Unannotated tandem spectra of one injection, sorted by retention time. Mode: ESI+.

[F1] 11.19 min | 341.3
masses = { 104.9, 118.9, 133.0, 145.0, 157.0, 160.9, 162.9, 172.9, 179.0, 184.9, 189.2, 197.0, 203.1, 207.1, 213.1, 221.0, 235.1, 239.0, 257.0, 267.1, 277.0, 285.0, 287.1, 295.2, 305.2, 312.4, 313.3, 323.0 };
heights = { 27, 17, 53, 23, 32, 82, 22, 21, 25, 18, 26, 25, 33, 37, 18, 69, 16, 26, 29, 32, 19, 45, 19, 59, 38, 27, 76, 100 };

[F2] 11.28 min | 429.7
masses = { 163.1, 164.8, 216.9, 229.1, 244.8, 257.8, 262.9, 285.9, 309.2, 311.4, 347.1, 348.2, 349.1, 350.1, 369.1, 370.2, 371.1, 379.1, 383.5, 385.6, 386.4, 391.0, 393.3, 397.2, 398.1, 411.1, 412.1, 413.0 };
heights = { 9, 24, 9, 10, 11, 9, 45, 15, 27, 14, 37, 9, 30, 9, 8, 9, 22, 12, 14, 24, 15, 24, 47, 25, 30, 100, 51, 22 };

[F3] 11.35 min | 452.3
masses = { 280.1, 420.3, 421.3 };
heights = { 37, 100, 10 };

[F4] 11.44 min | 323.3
masses = { 152.8, 196.9, 203.1, 222.3, 223.1, 229.1, 234.9, 241.1, 246.8, 251.2, 265.0, 269.1, 287.0, 305.0, 306.2 };
heights = { 6, 4, 6, 6, 8, 5, 5, 13, 5, 10, 5, 7, 21, 100, 4 };

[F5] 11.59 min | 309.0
masses = { 136.9, 191.4, 205.9, 207.0, 227.0, 238.2, 239.1, 244.9, 249.3, 250.1, 255.2, 265.1, 273.2, 276.9, 281.1, 291.1 };
heights = { 56, 4, 10, 14, 9, 12, 4, 8, 4, 5, 9, 5, 38, 11, 8, 100 };

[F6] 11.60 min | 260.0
masses = { 84.8, 104.8, 122.0, 153.2, 156.1, 157.8, 159.9, 174.9, 180.1, 186.1, 189.0, 190.1, 191.1, 199.9, 200.8, 204.2, 210.4, 214.0, 220.9, 227.9, 231.5, 232.1, 234.6, 236.9, 241.6, 242.3, 243.2, 251.3 };
heights = { 9, 9, 5, 6, 5, 5, 9, 6, 7, 100, 14, 17, 7, 70, 8, 14, 12, 8, 11, 23, 10, 18, 19, 18, 7, 36, 10, 12 };

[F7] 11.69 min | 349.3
masses = { 206.9, 233.2, 250.2, 273.2, 279.2, 284.9, 291.2, 313.2, 317.1, 331.0, 332.1, 349.1 };
heights = { 7, 8, 4, 7, 13, 5, 11, 10, 14, 100, 18, 5 };

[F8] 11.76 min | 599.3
masses = { 188.0, 373.1, 567.3 };
heights = { 11, 36, 100 };

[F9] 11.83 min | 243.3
masses = { 104.9, 105.9, 106.8, 134.9, 145.0, 146.9, 152.3, 155.1, 159.9, 161.9, 169.0, 173.2, 185.1, 186.9, 188.3, 196.2, 197.1, 199.3, 200.9, 206.9, 207.9, 211.0, 214.8, 216.2, 225.1, 226.2, 227.3, 231.9 };
heights = { 39, 21, 32, 17, 32, 24, 27, 16, 17, 17, 58, 70, 37, 39, 63, 20, 19, 76, 100, 25, 35, 45, 68, 26, 76, 66, 66, 20 };

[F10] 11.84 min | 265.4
masses = { 124.9, 134.7, 190.8, 192.9, 193.9, 195.4, 205.1, 206.1, 207.1, 209.1, 219.3, 228.5, 229.3, 233.0, 233.9, 237.2, 246.8, 249.4, 250.9, 254.8, 256.2, 257.0, 263.8, 265.1 };
heights = { 5, 6, 15, 5, 10, 5, 5, 7, 5, 16, 8, 6, 6, 100, 20, 7, 37, 5, 8, 6, 15, 5, 6, 7 };

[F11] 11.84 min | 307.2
masses = { 161.0, 172.9, 192.0, 206.1, 211.1, 216.8, 227.0, 235.1, 238.3, 243.2, 247.3, 248.3, 249.2, 253.3, 260.9, 263.2, 271.0, 275.2, 276.1, 278.6, 288.4, 289.0, 290.3, 292.0, 299.2 };
heights = { 4, 7, 4, 62, 5, 6, 6, 5, 4, 4, 6, 6, 5, 9, 6, 6, 55, 4, 13, 5, 7, 100, 16, 4, 4 };

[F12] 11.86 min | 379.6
masses = { 153.0, 189.6, 209.0, 211.0, 237.6, 239.1, 239.9, 252.8, 263.1, 277.1, 282.2, 282.9, 291.5, 302.3, 309.1, 321.2, 329.2, 334.3, 335.7, 343.2, 344.1, 347.1, 348.2, 349.2, 361.1, 362.1, 370.2, 379.3 };
heights = { 14, 5, 8, 5, 5, 88, 5, 4, 5, 8, 5, 5, 6, 6, 4, 8, 4, 9, 7, 37, 11, 58, 19, 6, 100, 26, 15, 5 };

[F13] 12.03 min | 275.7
masses = { 132.9, 144.9, 146.8, 156.8, 172.5, 175.1, 188.0, 198.1, 215.0, 219.6, 227.6, 229.0, 230.2, 237.9, 239.0, 240.1, 244.2, 248.3, 257.2, 258.1, 266.1, 269.6 };
heights = { 7, 9, 6, 4, 9, 6, 14, 5, 5, 5, 5, 10, 100, 26, 12, 40, 4, 14, 31, 15, 11, 4 };

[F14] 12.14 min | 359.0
masses = { 134.9, 151.7, 166.1, 176.8, 210.0, 219.2, 234.6, 259.2, 265.0, 273.0, 276.2, 289.3, 295.2, 299.3, 313.2, 315.2, 320.4, 321.2, 323.1, 326.6, 327.3, 329.8, 331.0, 340.9, 341.9, 342.7, 348.5, 359.2 };
heights = { 8, 7, 7, 10, 6, 8, 9, 6, 13, 12, 7, 6, 7, 21, 11, 7, 10, 25, 36, 42, 57, 9, 15, 100, 11, 11, 10, 23 };

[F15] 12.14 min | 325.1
masses = { 253.1, 271.1, 279.1, 287.0, 289.1, 307.0 };
heights = { 7, 19, 4, 4, 24, 100 };

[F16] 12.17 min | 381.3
masses = { 179.0, 250.2, 327.0, 345.1, 346.2, 363.0 };
heights = { 6, 11, 7, 100, 5, 13 };

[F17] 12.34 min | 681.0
masses = { 235.9, 350.0, 390.4, 397.0, 406.8, 416.4, 437.4, 456.5, 472.8, 507.7, 518.0, 530.8, 544.5, 545.1, 551.2, 567.2, 597.0, 605.3, 636.2, 636.9, 637.6, 643.4, 645.3, 647.9, 648.9, 662.1, 663.1, 664.0 };
heights = { 18, 23, 26, 32, 18, 22, 26, 32, 54, 21, 57, 27, 21, 38, 28, 62, 25, 27, 34, 34, 35, 26, 29, 24, 31, 96, 100, 20 };

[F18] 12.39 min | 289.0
masses = { 161.0, 175.0, 176.9, 186.9, 209.1, 217.0, 225.1, 228.9, 230.0, 233.0, 235.2, 243.2, 253.3, 257.2, 261.2, 271.1, 272.1, 273.4, 274.1, 288.8 };
heights = { 4, 9, 7, 7, 5, 4, 7, 7, 8, 9, 4, 9, 18, 7, 7, 100, 4, 5, 14, 30 };

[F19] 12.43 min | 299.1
masses = { 108.9, 119.2, 157.4, 170.8, 178.2, 182.8, 192.9, 197.0, 199.7, 208.5, 218.0, 225.0, 230.1, 239.1, 243.4, 253.2, 257.1, 263.2, 267.0, 270.9, 276.3, 281.1, 281.9, 283.4, 284.2, 290.1, 290.8, 294.3 };
heights = { 7, 13, 6, 6, 8, 23, 6, 9, 11, 7, 6, 29, 17, 19, 6, 20, 21, 57, 28, 7, 10, 100, 5, 9, 18, 8, 12, 7 };

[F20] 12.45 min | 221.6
masses = { 119.0, 130.3, 133.1, 134.3, 135.1, 136.0, 136.8, 140.0, 142.8, 145.9, 148.1, 150.9, 160.9, 162.0, 163.9, 165.1, 173.3, 175.0, 178.9, 180.7, 188.9, 190.0, 192.9, 193.9, 202.9, 204.1, 205.9, 209.4 };
heights = { 5, 4, 4, 5, 12, 12, 6, 10, 13, 7, 6, 7, 17, 9, 5, 11, 6, 13, 5, 11, 19, 100, 14, 6, 38, 27, 16, 10 };

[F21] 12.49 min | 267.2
masses = { 204.9, 211.1, 221.0, 234.9, 238.9, 249.0 };
heights = { 30, 5, 10, 11, 4, 100 };

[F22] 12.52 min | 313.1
masses = { 90.8, 148.3, 148.9, 199.1, 204.7, 237.7, 238.4, 242.2, 267.1, 268.1, 269.0, 270.4, 271.1, 277.0, 281.1, 284.7, 295.0, 296.1, 305.0 };
heights = { 10, 5, 27, 6, 100, 12, 13, 19, 5, 4, 8, 8, 7, 7, 8, 22, 30, 11, 6 };

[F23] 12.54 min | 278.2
masses = { 94.8, 120.9, 152.1, 204.0, 204.6, 208.9, 215.0, 216.1, 218.1, 221.9, 226.9, 232.0, 238.5, 240.0, 242.0, 243.0, 244.6, 245.9, 250.1, 260.0, 264.2, 266.0, 269.1 };
heights = { 6, 4, 10, 6, 4, 7, 4, 4, 6, 5, 9, 17, 8, 15, 21, 6, 15, 100, 16, 34, 4, 4, 8 };

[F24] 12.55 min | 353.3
masses = { 195.0, 235.0, 253.1, 271.0, 317.0, 335.1, 336.1 };
heights = { 10, 32, 12, 5, 10, 100, 7 };

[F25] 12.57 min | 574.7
masses = { 250.0, 374.3, 381.9, 387.4, 395.2, 413.2, 419.6, 420.4, 421.1, 432.2, 443.0, 446.0, 457.2, 466.5, 473.0, 511.2, 512.3, 524.1, 528.2, 529.6, 531.5, 536.8, 538.5, 542.1, 543.0, 556.4, 557.2, 559.3 };
heights = { 15, 16, 30, 21, 22, 12, 13, 18, 18, 15, 21, 16, 20, 13, 12, 22, 25, 20, 54, 36, 15, 33, 64, 71, 51, 100, 38, 21 };

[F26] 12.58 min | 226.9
masses = { 96.8, 128.9, 135.0, 149.0, 153.1, 157.1, 158.9, 168.9, 171.0, 177.0, 185.1, 190.2, 191.1, 194.4, 195.0, 199.1, 208.9, 218.3, 227.0 };
heights = { 8, 8, 16, 12, 6, 5, 7, 5, 5, 16, 5, 5, 14, 10, 100, 8, 35, 8, 5 };

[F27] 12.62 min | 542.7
masses = { 181.0, 282.1, 312.1, 335.6, 347.2, 381.0, 392.9, 396.4, 408.8, 417.5, 424.7, 459.8, 461.0, 474.4, 480.4, 481.2, 489.3, 497.0, 498.1, 506.6, 507.4, 510.2, 511.3, 524.2, 525.2, 527.7, 533.0, 541.1 };
heights = { 12, 16, 13, 12, 11, 18, 28, 14, 65, 14, 35, 12, 18, 17, 25, 17, 16, 12, 16, 54, 24, 71, 35, 100, 100, 17, 34, 11 };

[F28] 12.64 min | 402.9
masses = { 267.0, 280.1, 281.0, 299.8, 342.2, 366.9, 370.4, 371.3, 384.6, 385.4, 386.3, 393.1 };
heights = { 85, 100, 13, 5, 4, 5, 7, 5, 16, 9, 6, 8 };

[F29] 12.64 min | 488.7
masses = { 247.2, 298.8, 332.0, 344.0, 352.3, 355.2, 366.1, 369.1, 373.7, 396.5, 397.3, 407.3, 413.5, 414.5, 429.4, 433.3, 435.9, 442.0, 443.5, 444.4, 445.4, 450.2, 453.3, 456.2, 466.9, 470.2, 471.2, 474.0 };
heights = { 12, 16, 11, 17, 13, 45, 23, 13, 19, 19, 13, 18, 21, 11, 13, 22, 14, 17, 11, 11, 11, 15, 39, 35, 11, 100, 52, 39 };

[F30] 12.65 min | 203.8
masses = { 78.9, 85.8, 97.9, 104.9, 115.5, 118.9, 135.0, 139.0, 143.8, 147.4, 157.9, 161.1, 162.1, 168.0, 171.1, 175.0, 176.1, 177.7, 186.0, 188.0, 189.1, 191.6, 194.1, 199.5 };
heights = { 7, 100, 23, 7, 12, 6, 7, 29, 24, 11, 17, 11, 18, 5, 12, 21, 41, 6, 52, 80, 50, 4, 11, 18 };

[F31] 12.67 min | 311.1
masses = { 140.8, 181.0, 188.9, 191.0, 195.0, 199.1, 212.2, 230.8, 239.1, 250.3, 264.2, 275.2, 277.0, 279.2, 286.2, 292.6, 293.2, 296.5, 298.2, 301.9 };
heights = { 7, 4, 5, 8, 6, 7, 8, 8, 5, 4, 12, 14, 5, 35, 7, 17, 100, 10, 6, 7 };

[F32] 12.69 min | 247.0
masses = { 121.1, 122.9, 133.9, 147.0, 173.2, 177.1, 191.0, 192.4, 205.5, 206.2, 209.4, 213.2, 215.1, 216.3, 219.0, 223.7, 229.1, 230.2, 238.2, 247.0 };
heights = { 5, 7, 6, 6, 12, 4, 5, 8, 9, 4, 10, 7, 7, 8, 11, 4, 31, 100, 17, 5 };

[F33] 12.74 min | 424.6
masses = { 134.2, 159.0, 251.2, 274.7, 288.8, 294.0, 301.4, 305.3, 335.2, 345.0, 356.1, 362.1, 364.2, 365.3, 374.3, 383.0, 386.2, 388.3, 389.3, 392.0, 393.1, 394.6, 397.1, 402.4, 406.1, 407.1, 408.4, 409.9 };
heights = { 6, 9, 20, 6, 7, 9, 7, 8, 17, 21, 12, 16, 7, 24, 11, 9, 9, 46, 54, 34, 11, 8, 8, 10, 100, 63, 17, 14 };

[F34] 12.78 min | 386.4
masses = { 156.0, 187.9, 189.0, 205.0, 227.0, 261.1, 264.0, 327.1, 349.2, 351.2, 361.3, 368.1, 369.0, 370.5, 377.3 };
heights = { 10, 30, 5, 23, 8, 6, 64, 5, 4, 4, 100, 6, 10, 21, 97 };

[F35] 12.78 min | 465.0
masses = { 347.1, 383.1, 385.0, 427.1, 428.9 };
heights = { 100, 20, 12, 9, 23 };

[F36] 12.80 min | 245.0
masses = { 150.9, 176.9, 185.0, 195.1, 199.1, 208.9, 213.0, 216.8, 227.0, 228.2 };
heights = { 6, 6, 10, 13, 5, 13, 100, 6, 32, 13 };

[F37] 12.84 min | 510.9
masses = { 265.1, 267.1, 297.1, 301.8, 327.0, 338.6, 344.2, 360.7, 375.3, 388.4, 391.4, 429.2, 439.3, 444.8, 449.9, 450.8, 451.7, 453.3, 464.1, 465.0, 466.1, 467.2, 475.4, 478.7, 481.9, 482.9, 492.1, 493.0 };
heights = { 16, 45, 14, 32, 19, 31, 26, 40, 20, 59, 16, 44, 25, 17, 26, 13, 18, 37, 26, 26, 26, 22, 25, 100, 17, 19, 84, 52 };

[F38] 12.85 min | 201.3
masses = { 72.0, 80.9, 105.9, 107.2, 107.9, 108.7, 115.8, 116.8, 124.9, 130.9, 131.9, 133.3, 142.0, 143.9, 145.1, 151.0, 153.7, 154.6, 156.9, 158.9, 172.1, 173.0, 174.0, 177.8, 182.9, 184.1, 185.9, 187.3 };
heights = { 7, 9, 9, 9, 100, 14, 19, 16, 10, 6, 25, 12, 9, 21, 41, 10, 12, 35, 20, 6, 16, 55, 20, 32, 94, 13, 11, 7 };

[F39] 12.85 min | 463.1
masses = { 347.1, 381.0, 383.0, 427.1, 445.0 };
heights = { 100, 4, 78, 43, 5 };

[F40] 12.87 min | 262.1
masses = { 113.6, 122.1, 134.0, 140.8, 173.1, 179.8, 180.5, 191.0, 192.1, 197.7, 202.0, 203.1, 205.2, 206.1, 207.3, 216.1, 218.2, 220.5, 221.1, 223.9, 226.1, 230.1, 231.2, 233.1, 234.2, 244.1, 245.0, 245.9 };
heights = { 10, 7, 8, 7, 22, 64, 20, 12, 14, 11, 9, 13, 15, 22, 7, 11, 10, 29, 7, 7, 27, 38, 7, 12, 24, 100, 24, 20 };

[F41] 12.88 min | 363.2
masses = { 181.0, 192.9, 220.4, 221.1, 233.1, 247.1, 265.2, 287.1, 289.1, 293.1, 305.2, 313.2, 327.3, 330.6, 331.3, 333.2, 345.1, 363.2 };
heights = { 16, 17, 5, 10, 26, 8, 14, 14, 5, 19, 21, 6, 5, 13, 26, 35, 100, 4 };

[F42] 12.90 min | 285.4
masses = { 125.0, 144.1, 147.0, 148.0, 159.2, 161.1, 197.1, 211.3, 222.9, 224.9, 227.2, 228.2, 229.8, 239.2, 241.2, 242.2, 249.3, 252.8, 254.5, 256.5, 257.1, 258.1, 267.0, 268.0, 269.0, 270.3, 271.2, 274.3 };
heights = { 22, 21, 17, 22, 34, 17, 25, 53, 25, 19, 29, 17, 22, 18, 34, 27, 25, 19, 34, 40, 53, 39, 100, 89, 25, 39, 17, 31 };

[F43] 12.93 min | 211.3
masses = { 66.6, 68.8, 94.8, 109.0, 111.0, 120.9, 122.7, 137.0, 141.0, 141.8, 151.0, 153.0, 155.2, 160.4, 164.3, 165.1, 169.1, 170.1, 175.0, 177.9, 179.0, 183.0, 184.1, 192.9, 194.2, 198.9, 202.1, 205.0 };
heights = { 7, 7, 12, 14, 12, 7, 18, 9, 22, 10, 27, 13, 33, 6, 9, 21, 62, 10, 10, 7, 19, 48, 20, 100, 12, 47, 13, 95 };

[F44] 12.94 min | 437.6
masses = { 136.1, 163.2, 199.0, 226.1, 234.2, 299.1, 301.9, 314.9, 317.2, 322.0, 323.1, 325.1, 338.1, 339.3, 346.1, 354.8, 360.6, 373.1, 378.3, 393.0, 397.3, 400.5, 401.2, 402.2, 405.1, 406.2, 419.3, 420.2 };
heights = { 9, 5, 5, 11, 7, 5, 6, 9, 4, 5, 8, 8, 5, 9, 8, 4, 7, 5, 5, 6, 5, 21, 100, 32, 27, 11, 36, 15 };

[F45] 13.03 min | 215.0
masses = { 116.9, 118.9, 128.9, 131.0, 133.1, 134.9, 140.9, 150.9, 155.0, 157.0, 158.0, 158.9, 168.5, 171.0, 172.9, 177.1, 179.1, 187.1, 195.0, 196.9, 198.4, 201.0, 206.2 };
heights = { 4, 6, 4, 5, 5, 5, 6, 4, 4, 5, 21, 34, 5, 12, 4, 7, 17, 7, 4, 100, 4, 6, 9 };

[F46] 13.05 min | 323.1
masses = { 163.0, 185.0, 222.0, 223.1, 235.1, 255.1, 269.2, 273.1, 274.1, 277.1, 287.2, 291.1, 305.0, 307.2, 314.3 };
heights = { 5, 4, 5, 7, 5, 5, 9, 33, 4, 9, 18, 42, 100, 7, 6 };

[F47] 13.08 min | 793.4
masses = { 533.3, 534.3, 535.2, 536.3, 567.3, 568.2, 671.4, 676.3, 677.4, 687.3, 688.4, 694.5, 720.4, 735.3, 736.4, 750.4, 761.4, 762.5 };
heights = { 16, 4, 14, 6, 16, 5, 5, 49, 18, 7, 4, 6, 5, 100, 42, 5, 12, 4 };

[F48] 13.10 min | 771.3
masses = { 374.0, 527.2, 545.0, 738.7, 739.3, 753.2 };
heights = { 21, 5, 100, 7, 80, 14 };

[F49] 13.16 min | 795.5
masses = { 533.4, 534.4, 535.3, 536.3, 537.3, 567.3, 568.3, 569.4, 672.4, 676.4, 677.4, 678.4, 679.5, 688.4, 693.3, 695.4, 709.5, 735.6, 736.4, 737.4, 738.5, 751.3, 762.4, 763.3 };
heights = { 9, 11, 9, 13, 5, 5, 16, 5, 8, 11, 50, 15, 5, 7, 4, 8, 7, 25, 100, 38, 9, 4, 13, 5 };

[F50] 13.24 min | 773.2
masses = { 374.0, 374.9, 545.0, 546.0, 547.2, 739.6, 740.3, 741.4, 754.2 };
heights = { 12, 15, 42, 100, 16, 10, 74, 24, 7 };

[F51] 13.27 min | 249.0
masses = { 80.8, 93.1, 120.8, 122.8, 135.1, 149.0, 152.9, 154.7, 156.0, 157.0, 166.8, 175.1, 176.9, 179.0, 188.8, 189.5, 193.1, 205.0, 206.3, 207.1, 217.4, 220.2, 221.1, 231.2, 234.0, 237.0, 239.6, 246.8 };
heights = { 27, 55, 12, 25, 13, 23, 7, 18, 13, 29, 27, 40, 16, 24, 29, 63, 67, 11, 22, 40, 12, 25, 47, 100, 15, 13, 34, 25 };

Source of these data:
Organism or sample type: Hyalidium penicilliforme
MS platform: LTQ Advantage Max spectrometer
Method: LTQ Advantage Max
Dataset: Cyanobacteria, Hyalidium penicilliforme
Accession: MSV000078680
